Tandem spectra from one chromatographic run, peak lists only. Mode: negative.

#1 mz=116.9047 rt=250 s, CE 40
| m/z | rel. int. |
|---|---|
| 99.9245 | 100 |
| 100.9247 | 8 |
| 116.9039 | 7 |

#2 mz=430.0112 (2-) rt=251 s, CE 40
| m/z | rel. int. |
|---|---|
| 78.9578 | 100 |
| 132.8210 | 21 |
| 221.1809 | 93 |
| 437.7096 | 24 |
| 580.7365 | 24 |
| 591.0101 | 24 |
| 723.7970 | 22 |

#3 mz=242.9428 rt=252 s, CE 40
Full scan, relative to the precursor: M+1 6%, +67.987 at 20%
| m/z | rel. int. |
|---|---|
| 118.9648 | 17 |
| 146.9601 | 68 |
| 174.9548 | 100 |
| 221.2707 | 17 |

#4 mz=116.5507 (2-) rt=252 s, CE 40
| m/z | rel. int. |
|---|---|
| 99.9246 | 100 |

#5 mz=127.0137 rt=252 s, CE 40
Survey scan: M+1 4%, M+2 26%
| m/z | rel. int. |
|---|---|
| 71.0126 | 6 |
| 83.0490 | 7 |
| 85.0285 | 5 |
| 86.0236 | 14 |
| 99.0071 | 7 |
| 100.0392 | 9 |
| 127.0135 | 100 |

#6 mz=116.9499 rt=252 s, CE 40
| m/z | rel. int. |
|---|---|
| 99.9246 | 100 |
| 100.9248 | 10 |
| 116.9511 | 6 |

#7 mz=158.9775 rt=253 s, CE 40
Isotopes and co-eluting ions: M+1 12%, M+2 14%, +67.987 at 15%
| m/z | rel. int. |
|---|---|
| 70.9977 | 7 |
| 86.9925 | 16 |
| 97.0648 | 6 |
| 99.9245 | 4 |
| 102.9875 | 38 |
| 114.9872 | 9 |
| 127.8692 | 7 |
| 130.9825 | 100 |
| 131.9836 | 6 |
| 158.9778 | 6 |

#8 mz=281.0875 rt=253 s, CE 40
| m/z | rel. int. |
|---|---|
| 65.0619 | 43 |
| 81.9036 | 45 |
| 103.9190 | 100 |
| 218.8672 | 82 |
| 222.0569 | 43 |
| 254.9935 | 43 |
| 262.8493 | 59 |
| 263.8427 | 49 |

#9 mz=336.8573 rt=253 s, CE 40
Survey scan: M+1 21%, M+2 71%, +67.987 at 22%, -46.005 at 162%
| m/z | rel. int. |
|---|---|
| 102.9472 | 28 |
| 135.0268 | 18 |
| 219.2074 | 26 |
| 219.2328 | 100 |
| 250.0610 | 17 |
| 292.7844 | 20 |
| 308.7786 | 23 |

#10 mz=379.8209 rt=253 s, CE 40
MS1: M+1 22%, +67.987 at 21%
| m/z | rel. int. |
|---|---|
| 182.8835 | 45 |
| 219.2083 | 72 |
| 224.8013 | 100 |
| 224.8233 | 74 |
| 258.1937 | 49 |
| 265.8273 | 80 |
| 283.8355 | 75 |
| 291.2095 | 48 |
| 311.8353 | 76 |

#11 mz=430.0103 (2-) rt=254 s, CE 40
| m/z | rel. int. |
|---|---|
| 78.9577 | 100 |
| 219.8745 | 48 |
| 219.9006 | 88 |
| 241.1128 | 21 |
| 346.1235 | 20 |
| 361.2072 | 23 |
| 413.5656 | 21 |
| 484.2146 | 22 |
| 543.3961 | 21 |
| 617.1953 | 23 |

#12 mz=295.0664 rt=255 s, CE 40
| m/z | rel. int. |
|---|---|
| 109.0671 | 23 |
| 203.9457 | 23 |
| 282.8305 | 100 |
| 291.7401 | 31 |

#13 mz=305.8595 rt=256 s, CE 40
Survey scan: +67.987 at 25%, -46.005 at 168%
| m/z | rel. int. |
|---|---|
| 58.2180 | 30 |
| 59.3181 | 36 |
| 75.5446 | 36 |
| 101.8281 | 31 |
| 107.0566 | 35 |
| 156.1881 | 37 |
| 223.6531 | 100 |
| 247.8094 | 52 |

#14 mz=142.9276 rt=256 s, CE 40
| m/z | rel. int. |
|---|---|
| 74.0745 | 17 |
| 75.0071 | 100 |
| 113.9248 | 28 |
| 128.0104 | 24 |

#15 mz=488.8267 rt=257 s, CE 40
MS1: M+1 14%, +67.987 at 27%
| m/z | rel. int. |
|---|---|
| 94.0209 | 67 |
| 154.9518 | 55 |
| 185.1671 | 48 |
| 206.2310 | 55 |
| 352.8553 | 100 |

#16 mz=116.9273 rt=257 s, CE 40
| m/z | rel. int. |
|---|---|
| 99.9245 | 17 |
| 100.9247 | 1 |
| 116.9276 | 100 |

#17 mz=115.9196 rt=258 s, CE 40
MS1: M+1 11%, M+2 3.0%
| m/z | rel. int. |
|---|---|
| 99.9246 | 91 |
| 115.9196 | 100 |

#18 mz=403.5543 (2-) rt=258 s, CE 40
| m/z | rel. int. |
|---|---|
| 78.9580 | 49 |
| 93.6335 | 14 |
| 144.7058 | 15 |
| 145.2837 | 15 |
| 152.9937 | 15 |
| 202.4565 | 14 |
| 213.6837 | 15 |
| 220.9497 | 49 |
| 220.9753 | 24 |
| 267.2319 | 100 |

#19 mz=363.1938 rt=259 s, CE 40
| m/z | rel. int. |
|---|---|
| 99.9243 | 100 |
| 126.0038 | 26 |
| 158.9384 | 30 |
| 202.9278 | 52 |
| 227.2010 | 89 |

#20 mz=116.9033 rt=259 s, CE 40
| m/z | rel. int. |
|---|---|
| 99.9246 | 100 |
| 100.9248 | 9 |
| 116.9012 | 6 |

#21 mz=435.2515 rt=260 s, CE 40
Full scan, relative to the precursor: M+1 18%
| m/z | rel. int. |
|---|---|
| 95.9435 | 13 |
| 113.0622 | 15 |
| 224.0859 | 15 |
| 267.2333 | 100 |
| 435.2562 | 27 |

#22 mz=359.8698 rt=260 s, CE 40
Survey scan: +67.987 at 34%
| m/z | rel. int. |
|---|---|
| 87.9241 | 36 |
| 134.0459 | 57 |
| 168.0462 | 25 |
| 220.1761 | 65 |
| 220.2026 | 100 |

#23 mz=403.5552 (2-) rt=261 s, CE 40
| m/z | rel. int. |
|---|---|
| 69.5515 | 12 |
| 78.9580 | 48 |
| 129.9832 | 12 |
| 134.0466 | 21 |
| 144.7758 | 13 |
| 218.9538 | 18 |
| 224.8155 | 25 |
| 264.8845 | 14 |
| 267.2325 | 100 |
| 403.5577 | 13 |

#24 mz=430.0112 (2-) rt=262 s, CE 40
| m/z | rel. int. |
|---|---|
| 61.4545 | 18 |
| 78.9577 | 100 |
| 182.0999 | 20 |
| 192.5199 | 26 |
| 218.6878 | 23 |
| 218.7456 | 33 |
| 224.8098 | 39 |
| 226.0788 | 19 |
| 393.1901 | 22 |
| 837.5469 | 24 |

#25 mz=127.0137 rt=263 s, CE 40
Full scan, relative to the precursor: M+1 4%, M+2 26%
| m/z | rel. int. |
|---|---|
| 55.0179 | 4 |
| 71.0127 | 6 |
| 85.0280 | 6 |
| 86.0233 | 12 |
| 99.0075 | 9 |
| 100.0395 | 9 |
| 127.0135 | 100 |

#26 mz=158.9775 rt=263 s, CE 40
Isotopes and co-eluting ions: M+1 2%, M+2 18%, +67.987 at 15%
| m/z | rel. int. |
|---|---|
| 70.9976 | 8 |
| 86.9923 | 15 |
| 97.0646 | 5 |
| 102.9875 | 36 |
| 114.9875 | 7 |
| 127.8692 | 8 |
| 130.9824 | 100 |
| 131.9834 | 4 |
| 141.8668 | 4 |
| 158.9775 | 6 |

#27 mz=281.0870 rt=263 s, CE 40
| m/z | rel. int. |
|---|---|
| 62.9490 | 43 |
| 103.9189 | 100 |
| 144.0980 | 43 |
| 216.9217 | 48 |

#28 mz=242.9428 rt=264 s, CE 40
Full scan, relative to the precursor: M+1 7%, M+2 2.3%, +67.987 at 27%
| m/z | rel. int. |
|---|---|
| 116.9270 | 5 |
| 118.9650 | 19 |
| 134.8947 | 5 |
| 145.1568 | 5 |
| 146.9600 | 91 |
| 165.1923 | 4 |
| 174.9552 | 100 |
| 220.9025 | 8 |
| 220.9274 | 17 |

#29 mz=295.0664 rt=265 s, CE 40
| m/z | rel. int. |
|---|---|
| 122.1378 | 26 |
| 136.9306 | 29 |
| 158.9774 | 68 |
| 224.7885 | 42 |
| 224.8117 | 66 |
| 282.8304 | 100 |

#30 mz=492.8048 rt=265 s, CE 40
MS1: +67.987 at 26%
| m/z | rel. int. |
|---|---|
| 77.9367 | 66 |
| 218.2206 | 76 |
| 224.8168 | 80 |
| 267.2322 | 100 |
| 388.9700 | 65 |

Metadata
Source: Edwardsiella tarda
Instrument: Agilent 6470A
Material: Bacterial cells
Strain: ATCC 15947
Time: 5 h
Medium: M9 minimal medium
Treatment: control (no arginine)
This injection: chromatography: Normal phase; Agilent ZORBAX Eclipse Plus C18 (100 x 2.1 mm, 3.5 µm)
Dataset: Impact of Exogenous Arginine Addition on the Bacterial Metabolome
